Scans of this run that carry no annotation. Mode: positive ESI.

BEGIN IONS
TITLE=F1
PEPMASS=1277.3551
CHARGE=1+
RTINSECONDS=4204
281.0139 49
325.1118 14
341.0193 40
355.1082 100
356.0989 49
429.0929 96
430.2092 56
503.1456 38
504.2505 27
1260.3606 11
END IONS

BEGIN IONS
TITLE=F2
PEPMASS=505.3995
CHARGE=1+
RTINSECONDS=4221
281.2607 8
323.3730 12
435.5331 10
445.3967 14
447.5059 22
463.5105 10
469.5126 9
487.4931 100
488.3641 26
497.0599 30
END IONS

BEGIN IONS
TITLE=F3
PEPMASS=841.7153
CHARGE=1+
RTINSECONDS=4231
184.0438 100
184.9609 2
739.8264 1
764.6265 1
781.8062 5
782.8037 13
783.8544 4
806.0590 2
823.8135 38
824.9847 3
END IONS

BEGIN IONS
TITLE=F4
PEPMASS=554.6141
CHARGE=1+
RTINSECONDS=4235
535.7336 100
536.7878 8
END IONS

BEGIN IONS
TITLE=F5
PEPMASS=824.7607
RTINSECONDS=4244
184.0736 100
524.4772 3
525.4767 3
549.4869 4
550.4916 15
551.4963 22
552.5077 9
553.5109 11
579.5271 4
765.5956 4
END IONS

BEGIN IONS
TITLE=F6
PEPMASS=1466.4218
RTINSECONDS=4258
577.6778 54
1102.4457 46
1197.1494 30
1232.2766 29
1303.1411 28
1306.8699 30
1308.1830 28
1420.3661 31
1436.3141 55
1448.4784 100
END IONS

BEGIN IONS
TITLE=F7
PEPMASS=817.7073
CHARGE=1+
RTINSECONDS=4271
183.9917 100
185.0032 20
185.9851 6
581.9319 2
676.9991 1
799.8207 32
800.7339 2
801.7635 1
END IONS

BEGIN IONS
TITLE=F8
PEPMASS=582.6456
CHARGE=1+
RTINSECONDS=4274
268.3008 18
269.3043 18
296.3321 26
297.3354 32
324.3637 23
325.3667 35
353.3983 23
563.6337 40
564.6379 14
582.6467 100
END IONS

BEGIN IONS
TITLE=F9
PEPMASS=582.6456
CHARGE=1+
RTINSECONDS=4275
563.9208 100
564.9406 3
END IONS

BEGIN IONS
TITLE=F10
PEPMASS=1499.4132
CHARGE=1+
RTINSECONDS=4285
504.1560 75
568.0701 92
829.8596 68
862.6630 49
864.9385 52
879.1115 57
1244.1537 84
1288.7710 78
1377.5193 100
1452.7257 58
END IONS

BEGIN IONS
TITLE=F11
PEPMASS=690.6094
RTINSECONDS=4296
97.0274 2
111.1173 2
123.1172 2
160.9007 2
184.0727 6
284.2946 7
312.3264 92
340.3578 100
368.3891 7
482.6801 2
END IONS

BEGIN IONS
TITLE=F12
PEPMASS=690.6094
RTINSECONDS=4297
284.3277 7
312.3355 89
340.3997 100
368.4222 8
369.4544 21
370.3993 43
371.3633 33
630.7197 5
672.7272 31
673.8204 25
END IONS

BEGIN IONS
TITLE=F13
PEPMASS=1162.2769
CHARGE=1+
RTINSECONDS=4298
296.3315 2
297.3351 1
324.3631 2
325.3671 1
562.6313 1
563.6326 2
564.6381 1
580.6402 49
581.6436 100
582.6463 49
END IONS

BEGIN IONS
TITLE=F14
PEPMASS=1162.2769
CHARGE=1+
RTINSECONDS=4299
580.8259 55
581.7982 100
582.7712 54
END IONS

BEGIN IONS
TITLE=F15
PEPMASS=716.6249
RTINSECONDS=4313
233.1695 1
259.2946 1
369.4137 46
370.4216 100
371.4170 57
575.6563 4
658.7637 2
698.0479 4
699.1213 11
699.7790 29
END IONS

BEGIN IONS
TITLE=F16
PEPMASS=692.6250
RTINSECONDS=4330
184.0731 100
198.9020 19
356.3893 51
398.8446 25
446.3830 19
492.0246 27
496.0638 22
502.0837 22
561.6295 22
632.5293 22
END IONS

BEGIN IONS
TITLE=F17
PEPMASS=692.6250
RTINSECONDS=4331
300.3747 5
356.4226 11
370.4138 70
371.3975 47
384.4247 5
632.8550 5
634.3279 5
674.1855 7
674.8323 30
675.7720 100
END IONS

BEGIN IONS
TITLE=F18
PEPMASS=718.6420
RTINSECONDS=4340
97.1007 1
109.1013 1
184.0736 20
340.3576 100
577.5187 3
END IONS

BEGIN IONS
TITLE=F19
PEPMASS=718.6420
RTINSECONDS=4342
184.0513 2
340.3836 100
351.2620 4
369.3548 36
370.3950 81
371.3879 44
577.6274 11
700.0064 2
700.7648 5
701.7086 23
END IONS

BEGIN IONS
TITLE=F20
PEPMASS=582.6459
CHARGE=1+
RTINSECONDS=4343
268.3004 11
269.3039 11
296.3318 22
297.3352 27
324.3633 20
325.3664 29
353.3979 14
563.6328 35
564.6370 13
582.6464 100
END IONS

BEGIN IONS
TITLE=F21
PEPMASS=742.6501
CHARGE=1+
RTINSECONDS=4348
158.8171 28
162.8611 30
184.0750 55
343.6546 28
412.9500 28
420.6816 30
458.1767 30
461.3575 28
610.6768 35
611.6825 100
END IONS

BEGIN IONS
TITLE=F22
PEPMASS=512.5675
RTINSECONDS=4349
133.0863 2
339.3827 1
340.3857 2
356.3891 20
357.3922 98
358.3951 100
END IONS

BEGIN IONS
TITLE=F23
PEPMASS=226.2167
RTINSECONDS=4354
71.9849 28
86.0736 47
100.0857 23
114.0604 5
166.1927 91
180.0915 15
193.2124 11
198.2242 8
208.2265 100
209.2038 18
END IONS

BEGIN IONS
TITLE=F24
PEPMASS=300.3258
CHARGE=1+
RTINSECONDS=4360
187.9933 1
189.1945 2
213.9773 2
254.2092 1
257.2458 2
258.1597 3
264.2193 2
282.3292 100
283.1901 15
300.3290 26
END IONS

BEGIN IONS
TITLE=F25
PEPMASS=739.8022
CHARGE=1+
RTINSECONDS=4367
132.1385 11
296.3315 10
300.3264 1
352.3943 10
356.3895 1
590.6602 8
608.6709 100
609.6750 4
END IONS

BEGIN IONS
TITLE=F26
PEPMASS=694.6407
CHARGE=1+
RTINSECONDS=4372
282.3514 5
327.3580 8
369.3947 37
370.3949 100
371.4051 65
634.6121 2
637.6705 2
658.6099 2
676.7067 11
677.7401 32
END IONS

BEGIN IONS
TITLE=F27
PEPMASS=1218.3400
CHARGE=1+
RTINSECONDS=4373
296.3318 3
297.3352 2
352.3947 3
353.3980 3
591.6649 3
592.6674 2
608.6719 45
609.6745 100
610.6776 65
611.6813 10
END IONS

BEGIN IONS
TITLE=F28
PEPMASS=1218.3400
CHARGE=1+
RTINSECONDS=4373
591.8146 1
608.9382 50
609.8348 100
610.7480 45
END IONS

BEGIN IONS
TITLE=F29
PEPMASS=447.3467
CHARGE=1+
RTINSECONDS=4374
83.0506 2
85.0587 22
99.0600 16
141.0648 80
149.0027 7
287.7283 2
289.1427 100
307.2374 32
429.4895 3
431.1747 3
END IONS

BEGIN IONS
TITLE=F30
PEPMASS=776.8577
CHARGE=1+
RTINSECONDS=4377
169.1906 2
181.0733 3
183.1351 2
184.0549 3
195.1613 2
370.4010 5
392.3185 6
757.9254 5
759.0585 28
759.9102 100
END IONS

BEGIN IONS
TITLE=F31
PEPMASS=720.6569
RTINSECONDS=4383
184.0347 19
353.3083 5
369.3351 51
370.3579 100
371.3595 62
590.8035 6
608.8015 7
701.9787 4
702.7701 11
703.8181 49
END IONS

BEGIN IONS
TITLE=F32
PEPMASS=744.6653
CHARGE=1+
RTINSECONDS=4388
110.1142 5
120.9652 5
184.0736 100
375.1474 11
376.1494 7
451.8026 5
476.5206 7
545.5736 4
603.5337 25
616.4432 4
END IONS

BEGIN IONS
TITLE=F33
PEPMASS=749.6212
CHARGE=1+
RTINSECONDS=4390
95.0851 1
125.0001 2
135.1172 1
147.1169 2
161.1327 3
184.0736 100
185.0773 12
369.3518 5
381.2766 83
749.6212 79
END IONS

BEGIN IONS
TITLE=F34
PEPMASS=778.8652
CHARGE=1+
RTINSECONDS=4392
97.1011 5
111.1172 4
146.9823 17
184.0734 10
356.3885 5
387.2874 8
408.2945 11
409.2983 4
654.6165 100
655.6201 12
END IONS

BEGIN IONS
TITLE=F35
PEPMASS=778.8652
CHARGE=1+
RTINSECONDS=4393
392.3453 9
408.4122 4
409.3967 5
637.7296 4
654.7524 56
655.7999 25
743.7634 14
760.7275 17
761.8204 100
762.6548 4
END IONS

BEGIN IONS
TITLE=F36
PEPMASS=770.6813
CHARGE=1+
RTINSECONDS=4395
109.1019 9
184.0734 100
225.8345 8
281.2936 7
369.3549 14
496.8289 7
516.5454 13
607.4984 7
629.5476 12
711.5199 11
END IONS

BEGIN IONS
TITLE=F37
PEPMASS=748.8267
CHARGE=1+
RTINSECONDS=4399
184.0036 100
184.9153 2
364.3749 8
381.4344 11
565.7330 2
607.7074 2
688.8281 2
729.9919 3
730.8367 14
731.9365 23
END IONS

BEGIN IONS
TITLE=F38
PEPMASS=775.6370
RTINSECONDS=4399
125.0001 5
184.0735 100
185.0771 13
340.3585 2
354.3744 1
407.2917 12
775.6362 6
END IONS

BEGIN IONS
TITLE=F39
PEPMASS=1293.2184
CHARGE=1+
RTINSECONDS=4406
925.0209 11
1039.9501 23
1041.8589 14
1059.6881 14
1098.2212 11
1247.5635 11
1249.5686 11
1257.6138 22
1274.7804 25
1275.5649 100
END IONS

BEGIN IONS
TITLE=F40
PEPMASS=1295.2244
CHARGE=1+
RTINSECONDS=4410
692.6631 35
708.9353 36
736.6981 34
902.7668 30
1042.8737 34
1043.8217 36
1083.9385 39
1151.3271 42
1259.3822 66
1277.7352 100
END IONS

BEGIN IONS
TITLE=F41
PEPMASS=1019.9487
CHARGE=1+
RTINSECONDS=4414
369.4480 100
635.7752 16
649.8264 13
651.8287 40
717.8682 14
731.9074 13
737.8879 50
960.8137 20
961.9752 23
1002.1235 35
END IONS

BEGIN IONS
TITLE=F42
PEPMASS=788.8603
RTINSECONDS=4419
183.9894 100
184.9833 5
284.3106 1
504.4994 2
524.5435 3
728.8646 2
729.7673 2
754.0107 6
770.8768 18
771.8863 30
END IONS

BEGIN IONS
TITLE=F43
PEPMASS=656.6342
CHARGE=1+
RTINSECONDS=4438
383.4161 71
411.4101 25
439.5304 78
518.7021 22
523.8146 22
524.7197 33
525.7552 50
551.5528 30
638.6976 100
639.6377 60
END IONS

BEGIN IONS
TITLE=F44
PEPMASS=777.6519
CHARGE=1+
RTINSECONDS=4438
161.1320 5
184.0732 31
185.0767 9
272.2942 8
296.3285 5
300.3261 20
369.3517 7
409.3079 97
507.6569 4
777.6531 100
END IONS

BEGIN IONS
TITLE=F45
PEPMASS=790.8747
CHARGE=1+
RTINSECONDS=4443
124.9997 3
184.0736 100
185.0771 10
186.0780 3
534.6001 2
592.6724 1
772.8657 2
790.8751 30
END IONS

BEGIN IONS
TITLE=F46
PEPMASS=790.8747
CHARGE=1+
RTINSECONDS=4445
184.0618 46
185.1580 6
409.4694 6
534.9890 12
592.9299 16
605.7251 14
649.7562 12
730.9929 7
772.9539 50
773.9630 100
END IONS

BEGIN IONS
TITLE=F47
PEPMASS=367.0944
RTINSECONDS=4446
97.1011 80
103.0573 58
135.0208 59
173.1904 52
216.0979 62
225.9104 56
309.0389 100
317.3703 58
349.2635 79
353.2932 63
END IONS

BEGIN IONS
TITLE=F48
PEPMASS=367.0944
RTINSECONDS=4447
173.1858 2
189.2312 2
211.1766 2
233.2401 2
309.0539 100
321.3794 3
331.3626 3
340.1039 41
349.3308 28
350.3856 4
END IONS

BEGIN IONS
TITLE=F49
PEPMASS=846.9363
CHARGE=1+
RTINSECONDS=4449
534.5986 5
535.6017 2
562.6299 1
576.6459 1
590.6609 9
591.6650 4
594.6564 1
828.9286 5
829.9313 3
846.9374 100
END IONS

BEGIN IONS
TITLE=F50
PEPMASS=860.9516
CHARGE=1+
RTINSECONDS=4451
197.2085 2
267.2244 2
561.6194 2
563.6688 2
589.7598 2
719.7606 3
801.7524 2
842.1724 10
843.2503 34
844.0506 100
END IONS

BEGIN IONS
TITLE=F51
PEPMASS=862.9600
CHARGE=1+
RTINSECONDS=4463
495.3560 7
549.7367 4
563.6530 11
577.6086 6
589.6922 6
591.7072 6
802.8471 4
804.8452 14
844.7941 26
845.9440 100
END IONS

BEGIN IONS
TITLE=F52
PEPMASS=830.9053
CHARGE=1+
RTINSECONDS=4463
124.9997 3
184.0735 100
185.0769 9
203.1024 1
218.9622 1
274.2328 1
327.8528 1
545.0691 1
702.6960 1
727.2169 1
END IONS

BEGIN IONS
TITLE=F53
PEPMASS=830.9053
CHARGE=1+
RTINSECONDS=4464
184.0431 87
185.0722 10
463.4510 64
506.7102 8
689.8030 31
771.9337 8
772.7086 8
796.0852 23
812.9877 100
814.1002 55
END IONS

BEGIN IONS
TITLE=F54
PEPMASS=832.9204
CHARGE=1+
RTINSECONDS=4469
184.0734 100
185.0748 7
210.1769 6
296.0714 6
392.9725 6
463.3501 8
464.3649 7
649.5090 6
667.5975 7
832.9268 33
END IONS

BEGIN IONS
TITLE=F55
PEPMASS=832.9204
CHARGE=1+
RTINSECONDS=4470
183.9978 23
356.1685 19
463.3929 46
464.5257 58
691.8055 15
773.5272 50
774.6605 12
815.0327 99
815.9327 100
816.7731 18
END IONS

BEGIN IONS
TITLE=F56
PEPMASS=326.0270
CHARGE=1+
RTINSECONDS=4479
222.9936 3
223.9778 5
224.9791 32
248.9750 1
266.0056 40
266.9896 100
END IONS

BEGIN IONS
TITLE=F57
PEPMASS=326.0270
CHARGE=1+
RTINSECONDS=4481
213.0663 7
251.2117 5
266.1637 100
267.1086 35
268.2952 13
284.3045 29
290.3021 6
305.0930 6
307.3187 16
309.3090 22
END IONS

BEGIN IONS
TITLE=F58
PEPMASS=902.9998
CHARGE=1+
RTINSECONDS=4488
183.2217 2
211.2339 2
225.1888 2
251.1486 2
253.1297 2
370.4380 2
603.6996 10
842.9208 2
884.7733 18
885.9473 100
END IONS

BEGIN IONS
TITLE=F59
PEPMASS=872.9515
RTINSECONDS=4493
184.1066 12
576.6988 6
578.6188 6
636.8999 30
731.7635 11
813.7468 13
814.6632 15
838.0079 22
854.9953 39
855.9711 100
END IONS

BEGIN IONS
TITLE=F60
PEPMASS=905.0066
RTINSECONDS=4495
603.7469 7
604.6514 4
605.7477 8
606.8406 3
619.7321 3
845.1718 3
886.8334 32
887.9667 100
888.8697 4
895.4507 6
END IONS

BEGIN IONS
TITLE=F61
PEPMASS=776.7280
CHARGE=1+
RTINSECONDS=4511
96.0354 3
141.1071 3
184.0735 100
185.0769 11
186.0782 6
200.1098 3
290.8933 3
385.2738 14
652.6075 4
763.4216 3
END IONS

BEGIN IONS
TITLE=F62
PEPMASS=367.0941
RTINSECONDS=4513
95.0860 100
97.9038 56
118.8470 73
135.1176 77
140.1515 60
147.8958 60
151.8640 56
159.1171 80
169.2071 56
291.8568 61
END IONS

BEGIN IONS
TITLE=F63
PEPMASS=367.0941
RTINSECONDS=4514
169.0682 2
227.2266 5
255.2281 2
279.3016 2
307.3015 11
309.0552 100
321.2813 2
340.1134 41
349.3405 42
350.2942 10
END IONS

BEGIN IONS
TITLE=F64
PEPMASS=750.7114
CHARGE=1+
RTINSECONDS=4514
184.0735 100
185.0774 23
186.0782 10
258.2806 3
390.6601 4
475.4655 4
557.0861 5
561.1094 4
660.5797 4
737.5394 4
END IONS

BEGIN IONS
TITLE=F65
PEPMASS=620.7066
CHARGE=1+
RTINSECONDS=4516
619.6945 12
620.4458 1
620.5273 1
620.7067 100
620.8886 1
620.9255 1
END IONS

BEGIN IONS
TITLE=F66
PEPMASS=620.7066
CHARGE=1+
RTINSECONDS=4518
619.8704 12
620.8414 100
END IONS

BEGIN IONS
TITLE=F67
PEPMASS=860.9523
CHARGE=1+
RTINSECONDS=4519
492.5620 3
561.6292 3
589.6489 3
630.7474 4
719.9414 4
801.8576 5
802.7441 6
843.0769 25
844.0144 100
851.7452 4
END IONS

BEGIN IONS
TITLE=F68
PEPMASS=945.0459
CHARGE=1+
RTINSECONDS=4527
197.2255 3
637.0159 9
643.6052 4
884.9832 3
885.8563 3
887.1177 5
910.1625 4
926.5646 25
927.4423 49
928.1436 100
END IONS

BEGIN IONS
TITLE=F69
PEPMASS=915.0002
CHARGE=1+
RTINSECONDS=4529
309.2961 3
505.7123 4
830.8156 5
855.8264 8
856.7758 5
880.0876 12
887.2065 4
895.8709 5
896.8826 53
897.9536 100
END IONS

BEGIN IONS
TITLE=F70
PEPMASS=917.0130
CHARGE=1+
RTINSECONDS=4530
608.8451 14
828.9670 5
856.9109 5
857.9482 11
858.8143 9
885.8625 5
893.9756 5
898.8897 36
900.0062 100
900.6746 7
END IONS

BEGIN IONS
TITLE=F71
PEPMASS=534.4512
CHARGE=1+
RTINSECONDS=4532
167.0729 11
393.4244 12
474.4006 52
476.1073 21
492.3060 12
498.8858 20
499.6013 18
515.6552 11
516.5342 100
517.5554 72
END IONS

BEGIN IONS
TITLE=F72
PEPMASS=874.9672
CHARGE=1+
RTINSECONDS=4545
184.0734 47
414.7589 2
489.3568 2
562.6276 4
587.4789 2
590.6667 3
721.1224 2
856.9591 5
873.1521 2
874.9684 100
END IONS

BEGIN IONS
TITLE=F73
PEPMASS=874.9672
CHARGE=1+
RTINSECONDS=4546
562.7034 10
575.5829 14
590.9294 10
601.4281 10
603.5685 10
618.9318 11
814.8274 12
815.8137 14
856.8560 42
857.9354 100
END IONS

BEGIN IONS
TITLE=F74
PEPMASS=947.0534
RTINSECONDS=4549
592.7843 4
675.8215 4
856.9221 4
861.6683 5
886.5215 3
887.2834 4
901.7648 3
911.7756 4
928.9879 15
930.0963 100
END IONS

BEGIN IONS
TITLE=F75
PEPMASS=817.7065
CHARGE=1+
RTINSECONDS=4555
183.9771 100
185.0093 19
186.0488 9
449.4154 1
550.7557 1
562.6132 1
757.8419 2
758.7925 1
799.7830 33
800.7579 3
END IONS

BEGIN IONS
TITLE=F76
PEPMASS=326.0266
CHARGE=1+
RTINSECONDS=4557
222.9940 7
223.9783 10
224.9790 76
233.0367 2
248.9729 2
266.0056 37
266.9896 100
284.0154 1
285.0013 1
END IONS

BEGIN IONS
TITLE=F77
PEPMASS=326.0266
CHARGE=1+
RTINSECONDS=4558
181.1499 8
266.0253 100
267.0016 42
283.2385 7
284.2283 17
289.2212 7
291.3323 7
307.2560 28
308.2234 99
309.2816 40
END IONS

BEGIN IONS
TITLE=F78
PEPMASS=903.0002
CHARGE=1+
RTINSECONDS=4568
590.7802 24
591.6988 7
603.7009 11
646.9393 16
647.9958 9
828.7803 3
843.6576 3
885.1564 76
886.0858 100
END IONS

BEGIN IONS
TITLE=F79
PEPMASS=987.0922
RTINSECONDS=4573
370.4513 7
601.7005 8
674.7308 6
853.0996 5
909.8086 7
927.8868 10
942.4922 10
968.8345 38
970.0729 100
970.8728 10
END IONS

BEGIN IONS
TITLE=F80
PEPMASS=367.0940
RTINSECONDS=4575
237.1807 4
255.2723 3
307.1852 7
308.0310 7
309.0340 100
325.0916 3
331.4112 5
340.0689 41
349.3940 41
350.3384 4
END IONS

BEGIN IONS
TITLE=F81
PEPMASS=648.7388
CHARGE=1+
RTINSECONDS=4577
647.7254 46
648.3665 1
648.5158 1
648.7366 100
648.9236 1
648.9691 1
649.0649 1
END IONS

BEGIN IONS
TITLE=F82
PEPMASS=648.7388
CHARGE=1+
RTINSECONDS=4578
630.6094 100
END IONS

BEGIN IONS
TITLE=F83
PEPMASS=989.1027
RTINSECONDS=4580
231.2172 11
621.4518 15
718.1403 16
722.7223 10
819.3718 11
930.7253 20
948.3075 14
953.7255 19
971.0704 53
972.1246 100
END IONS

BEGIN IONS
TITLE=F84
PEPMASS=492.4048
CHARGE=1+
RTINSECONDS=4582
432.3705 22
433.2605 11
434.4570 13
446.4110 15
447.3784 100
450.4251 17
474.4763 66
475.4697 39
483.3145 13
484.3905 11
END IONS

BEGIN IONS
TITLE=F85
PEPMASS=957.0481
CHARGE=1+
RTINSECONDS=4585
575.6447 6
825.8247 6
886.9568 6
896.3487 7
897.6159 9
899.8219 8
921.5033 12
922.1202 17
938.9911 52
940.1160 100
END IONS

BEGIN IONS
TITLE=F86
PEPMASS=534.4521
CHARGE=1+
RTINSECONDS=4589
263.2362 10
306.1911 11
473.4746 10
474.3941 17
475.4447 16
476.4179 22
490.5285 9
499.3503 12
516.5393 100
517.5867 39
END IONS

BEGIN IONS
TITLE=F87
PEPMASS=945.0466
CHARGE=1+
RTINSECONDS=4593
618.8988 5
860.6940 6
882.8032 4
884.8937 9
885.8568 4
889.6218 6
910.0616 6
926.0300 4
927.2188 47
928.1285 100
END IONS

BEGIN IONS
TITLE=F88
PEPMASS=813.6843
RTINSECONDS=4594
184.0134 100
631.8190 1
650.9053 2
729.4982 2
753.8105 3
754.7773 4
755.7508 2
767.8864 2
795.7530 32
796.8669 2
END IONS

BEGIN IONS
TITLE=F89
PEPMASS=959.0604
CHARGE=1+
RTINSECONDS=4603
632.8158 4
646.8870 50
647.8651 18
651.0101 4
899.5001 3
924.1958 6
941.2126 69
942.2927 100
END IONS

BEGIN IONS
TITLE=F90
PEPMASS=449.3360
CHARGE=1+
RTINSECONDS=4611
85.0955 18
141.0747 43
142.1312 31
289.2803 18
290.2598 41
291.1524 44
389.2537 24
391.3259 32
431.3590 100
432.3192 24
END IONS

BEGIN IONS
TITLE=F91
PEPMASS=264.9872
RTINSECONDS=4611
132.1384 3
133.1418 3
221.9930 11
222.9772 100
223.9784 75
224.9792 39
241.9884 2
247.9720 4
248.9735 2
264.9869 64
END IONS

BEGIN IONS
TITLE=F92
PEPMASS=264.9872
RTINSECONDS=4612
109.1482 9
132.0574 100
133.0403 96
134.1392 23
149.1712 7
204.2007 9
205.1505 19
223.1038 11
246.1719 17
247.2091 62
END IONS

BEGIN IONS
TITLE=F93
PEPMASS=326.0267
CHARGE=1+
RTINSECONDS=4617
226.1095 6
251.1716 14
265.9604 100
267.1246 43
268.1967 9
280.2283 14
290.3128 13
307.2964 19
308.2979 76
309.3046 20
END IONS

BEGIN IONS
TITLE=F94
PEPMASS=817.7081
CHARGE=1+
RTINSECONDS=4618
184.0099 100
185.0089 24
186.0260 6
336.7624 1
739.8782 1
757.8805 2
758.6974 3
799.9081 30
800.6733 5
812.8981 1
END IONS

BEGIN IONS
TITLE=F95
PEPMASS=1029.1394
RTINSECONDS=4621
309.0657 6
394.6787 6
409.4467 6
837.8099 7
864.9924 7
922.8878 12
968.8976 12
994.2106 7
1010.9636 36
1012.0487 100
END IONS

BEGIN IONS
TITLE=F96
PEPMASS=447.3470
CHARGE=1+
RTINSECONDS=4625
83.0365 1
85.0533 23
99.0326 17
141.0866 78
148.9378 5
287.2849 2
289.1212 100
307.2123 36
429.4426 3
431.2419 3
END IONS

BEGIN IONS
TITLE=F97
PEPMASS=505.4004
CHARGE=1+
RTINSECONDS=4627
309.2792 7
349.2182 6
417.3811 7
443.5094 6
445.4694 12
446.3355 7
447.2160 11
487.4418 100
488.4533 10
489.3884 6
END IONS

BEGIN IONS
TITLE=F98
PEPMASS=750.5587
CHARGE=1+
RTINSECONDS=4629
169.8648 4
184.0735 100
185.0769 25
186.0779 11
222.9722 3
280.8771 3
353.1492 4
396.9923 3
581.3503 4
626.5919 6
END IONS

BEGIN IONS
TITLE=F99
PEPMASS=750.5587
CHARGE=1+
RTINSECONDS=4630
184.0574 41
364.4426 30
387.4263 25
390.3116 100
487.5107 9
595.8667 10
626.7925 79
690.7072 9
732.6035 47
742.0858 12
END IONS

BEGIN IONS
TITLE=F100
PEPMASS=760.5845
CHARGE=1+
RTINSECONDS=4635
183.9930 100
283.1000 2
391.4348 13
504.2617 2
619.7511 2
698.7205 2
724.7735 2
741.9223 2
742.7031 6
743.6099 6
END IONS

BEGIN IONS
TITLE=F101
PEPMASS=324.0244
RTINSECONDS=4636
222.9769 43
264.0033 42
264.9874 100
END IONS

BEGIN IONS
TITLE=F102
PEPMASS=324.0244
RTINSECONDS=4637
123.0053 13
178.9783 17
263.9352 100
264.9879 91
266.0029 46
278.2623 12
282.2044 26
305.2599 40
306.2310 95
307.2529 46
END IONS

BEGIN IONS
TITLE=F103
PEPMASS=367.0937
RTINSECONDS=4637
90.8644 50
142.0643 52
162.9361 51
181.0245 100
218.9278 66
224.9785 60
281.3342 53
283.2289 44
329.1680 49
329.7659 46
END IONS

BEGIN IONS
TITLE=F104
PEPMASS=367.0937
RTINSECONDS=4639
181.0938 4
191.2308 4
243.2497 3
307.1354 9
309.0526 100
325.2780 4
331.2636 9
340.0788 32
349.3972 37
350.2154 6
END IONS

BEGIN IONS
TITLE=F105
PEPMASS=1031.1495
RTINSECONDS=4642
240.1649 9
538.4619 9
783.0380 11
945.7272 18
972.7275 22
984.2162 11
988.0698 16
994.7308 18
1013.1859 26
1014.1407 100
END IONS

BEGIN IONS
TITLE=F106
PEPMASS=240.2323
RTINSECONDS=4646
100.1364 11
111.1335 8
180.1808 39
181.1092 100
181.9877 77
194.1967 9
196.2356 14
198.0666 9
222.1732 38
223.1954 28
END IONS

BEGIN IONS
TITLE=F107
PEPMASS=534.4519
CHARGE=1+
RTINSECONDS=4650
195.1629 8
439.4195 17
474.5523 15
475.3457 11
476.3844 25
477.2552 8
492.4714 20
499.5045 21
516.4583 100
517.4598 88
END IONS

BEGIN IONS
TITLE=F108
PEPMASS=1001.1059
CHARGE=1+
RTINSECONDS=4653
770.8926 22
790.7992 23
818.9632 23
838.7292 45
940.9934 24
942.9349 57
978.5200 62
983.0148 100
983.7294 36
984.4261 70
END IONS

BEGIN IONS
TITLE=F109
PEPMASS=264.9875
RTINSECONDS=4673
132.1383 3
133.1415 4
207.0032 4
207.9758 2
221.9929 13
222.9771 100
223.9783 73
224.9790 36
247.9722 5
264.9868 63
END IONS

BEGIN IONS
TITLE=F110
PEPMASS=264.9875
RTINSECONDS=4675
123.1538 7
132.0742 100
133.0790 78
134.1163 27
177.2180 11
181.0892 23
219.2057 30
237.2217 7
247.2484 83
248.2384 6
END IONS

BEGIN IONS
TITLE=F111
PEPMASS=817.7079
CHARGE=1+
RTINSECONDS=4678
183.9626 100
184.9314 24
185.9530 11
561.5111 1
743.6089 1
758.7123 3
799.7244 27
800.7715 2
END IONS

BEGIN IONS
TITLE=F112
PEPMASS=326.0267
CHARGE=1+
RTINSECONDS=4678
222.9943 4
223.9784 7
224.9791 52
248.9736 2
266.0058 38
266.9897 100
285.0010 1
END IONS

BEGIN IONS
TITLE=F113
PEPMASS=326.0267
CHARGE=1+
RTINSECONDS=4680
251.1515 13
265.2573 15
265.9800 100
267.0571 44
282.1289 13
290.3643 11
291.2833 10
298.1932 13
308.2575 54
309.2985 29
END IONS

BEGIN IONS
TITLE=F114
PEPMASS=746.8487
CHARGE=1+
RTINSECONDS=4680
184.0737 10
746.8474 100
END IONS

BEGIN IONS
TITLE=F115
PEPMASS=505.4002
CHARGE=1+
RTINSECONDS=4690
333.2382 14
420.3690 14
445.3969 31
447.2059 32
469.4199 12
487.4785 100
488.3951 34
489.3621 15
496.3476 12
497.1770 51
END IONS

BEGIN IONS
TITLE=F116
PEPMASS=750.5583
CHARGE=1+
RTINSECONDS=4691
184.0733 100
185.0768 15
186.0780 13
282.3152 24
283.3187 13
338.3767 21
339.3812 13
549.6127 8
577.6475 26
595.6589 9
END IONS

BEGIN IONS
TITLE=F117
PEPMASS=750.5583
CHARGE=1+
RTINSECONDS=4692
184.0081 64
339.4071 55
364.2834 47
390.3029 80
576.7392 40
577.7386 93
578.7280 44
579.7542 43
626.7540 100
732.6592 54
END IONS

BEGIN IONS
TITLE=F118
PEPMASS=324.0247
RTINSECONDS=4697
222.9771 19
264.0035 45
264.9876 100
END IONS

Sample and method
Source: Homo sapiens
Acquired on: LTQ Orbitrap Velos
This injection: material: primary lung fibroblasts; time: 12 h; method: lipidomics LC-MS/MS, positive mode, HSS T3, LTQ Orbitrap Velos; treatment: icMERS-CoV infection
Project: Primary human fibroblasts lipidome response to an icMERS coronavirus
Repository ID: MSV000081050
